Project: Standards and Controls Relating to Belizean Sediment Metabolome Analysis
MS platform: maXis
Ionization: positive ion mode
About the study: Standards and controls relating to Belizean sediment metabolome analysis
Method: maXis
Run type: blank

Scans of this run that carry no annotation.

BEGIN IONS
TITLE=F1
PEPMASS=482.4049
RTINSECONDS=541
465.3783 100
482.4050 83
133.0845 26
466.3817 25
89.0583 24
283.1745 18
177.1118 17
85.0992 6
99.1140 6
221.1369 4
127.1449 4
467.3837 3
271.2612 3
239.1465 3
199.1261 2
113.1295 2
90.0609 2
97.0974 2
315.2904 2
117.0884 2
87.0440 2
188.1039 2
384.7404 2
166.0993 2
463.3663 1
178.1152 1
464.3735 1
461.2630 1
END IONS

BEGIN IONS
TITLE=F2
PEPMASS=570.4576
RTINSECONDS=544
570.4573 100
553.4308 36
133.0845 17
89.0584 14
554.4351 9
177.1113 7
371.2274 5
85.0998 3
127.1472 2
113.1304 2
221.1377 2
555.4409 1
183.2105 1
318.2090 1
117.0911 1
99.1155 1
265.1621 1
340.2202 1
509.4049 1
271.2625 1
372.2297 1
111.1169 1
178.1177 1
315.2909 1
87.0427 1
465.3798 1
362.2328 1
97.0988 1
END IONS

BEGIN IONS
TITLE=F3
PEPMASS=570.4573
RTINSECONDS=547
570.4574 100
553.4316 39
133.0850 14
554.4340 9
89.0583 9
371.2264 6
177.1108 5
221.1378 2
555.4380 2
85.0997 2
315.2875 2
183.2090 2
113.1302 2
271.2609 1
265.1647 1
362.2335 1
99.1166 1
509.4064 1
318.2039 1
127.1457 1
117.0885 1
141.1632 1
87.0432 1
340.2170 1
510.4044 1
309.1913 1
327.2007 1
283.1760 1
END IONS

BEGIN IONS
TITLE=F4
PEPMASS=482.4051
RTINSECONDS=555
465.3783 100
482.4042 69
466.3817 25
133.0846 20
89.0584 20
283.1743 14
177.1114 9
85.0995 5
271.2641 4
467.3823 4
183.2093 4
99.1162 3
239.1504 3
221.1368 3
113.1311 2
296.1918 2
315.2910 2
274.1810 2
437.3483 2
421.3517 2
127.1493 2
252.1667 2
134.0862 2
265.1656 1
284.1780 1
195.1202 1
117.0881 1
END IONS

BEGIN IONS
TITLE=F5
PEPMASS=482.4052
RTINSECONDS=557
465.3779 100
482.4045 66
466.3826 19
133.0843 18
89.0583 18
283.1746 15
177.1104 8
85.1001 4
183.2101 3
271.2639 3
467.3855 3
221.1358 3
284.1780 2
315.2886 2
274.1778 2
113.1315 2
227.2010 1
421.3492 1
239.1466 1
134.0869 1
437.3465 1
265.1658 1
END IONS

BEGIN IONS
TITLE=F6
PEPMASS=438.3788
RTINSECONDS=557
421.3525 100
422.3563 23
239.1481 20
438.3791 20
133.0845 19
89.0581 16
177.1114 6
85.0998 5
393.3226 3
271.2650 3
183.2096 3
423.3609 2
240.1531 2
230.1567 2
252.1619 2
221.1345 2
99.1145 2
178.1130 1
274.1808 1
151.0976 1
394.3200 1
134.0895 1
377.3252 1
END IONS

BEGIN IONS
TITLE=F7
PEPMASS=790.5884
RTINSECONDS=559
790.5884 100
89.0580 17
133.0839 14
773.5633 10
177.1108 6
85.0995 4
87.0416 3
774.5651 3
183.2102 3
134.0867 2
117.0891 2
450.2834 2
509.4042 2
178.1136 1
221.1398 1
406.2582 1
472.3043 1
265.1622 1
315.2864 1
99.1151 1
775.5579 1
591.3641 1
271.2657 1
730.5490 1
113.1318 1
127.1475 1
184.2139 1
406.7596 1
END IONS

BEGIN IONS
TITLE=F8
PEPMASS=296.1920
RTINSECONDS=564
296.1910 100
277.0930 9
251.0924 8
207.0538 7
274.1810 7
145.0246 6
189.0430 6
162.0614 5
233.0671 5
161.0622 5
139.0480 4
139.1421 3
187.0253 3
162.9641 3
177.1025 3
211.0936 3
239.1535 3
254.1040 3
257.1704 3
93.0680 2
183.0787 2
195.0636 2
144.0018 2
207.0295 2
275.1497 2
END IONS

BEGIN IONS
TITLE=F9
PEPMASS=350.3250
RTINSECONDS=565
333.2982 100
151.0948 65
89.0578 23
334.3045 20
85.1006 7
133.0840 6
107.0688 4
90.0627 4
305.2690 4
152.1008 4
278.2504 3
335.2976 3
161.0801 3
217.1410 3
127.1503 3
261.2340 3
227.2348 3
101.0859 3
183.2080 2
230.1456 2
271.2600 2
179.0866 2
229.1449 2
262.2356 2
329.2807 2
208.1425 2
221.1372 2
226.1481 2
END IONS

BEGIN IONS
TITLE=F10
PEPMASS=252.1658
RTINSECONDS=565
252.1641 100
161.0605 15
230.1506 10
207.0517 9
145.0193 7
139.0494 5
233.0707 4
215.0561 3
163.0225 3
139.0838 2
208.1393 2
167.1202 2
194.9476 2
233.1169 2
161.0111 2
199.1623 2
165.0312 2
189.0221 2
136.9514 1
148.0844 1
189.0425 1
END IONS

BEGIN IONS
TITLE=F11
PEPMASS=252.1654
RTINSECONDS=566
252.1652 100
207.0528 14
161.0640 13
230.1510 11
233.0682 11
145.0190 5
148.0587 4
231.1602 3
155.1200 3
163.0307 3
160.0560 3
141.0472 3
181.0134 3
187.9625 3
132.9606 2
234.0737 2
191.0400 2
222.1883 2
205.0383 2
237.1651 2
164.0195 1
END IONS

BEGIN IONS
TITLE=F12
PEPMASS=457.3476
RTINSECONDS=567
457.3488 100
455.3413 8
254.1393 3
351.1992 3
428.7690 3
177.1150 2
89.0602 2
449.8106 2
455.2993 2
449.3091 2
349.2213 2
277.0967 2
413.1816 2
400.2955 2
133.0895 2
239.1345 1
363.2431 1
199.1287 1
207.1885 1
454.7672 1
297.1754 1
415.6620 1
362.2385 1
188.0662 1
352.2476 1
382.2641 1
87.0432 1
234.1503 1
END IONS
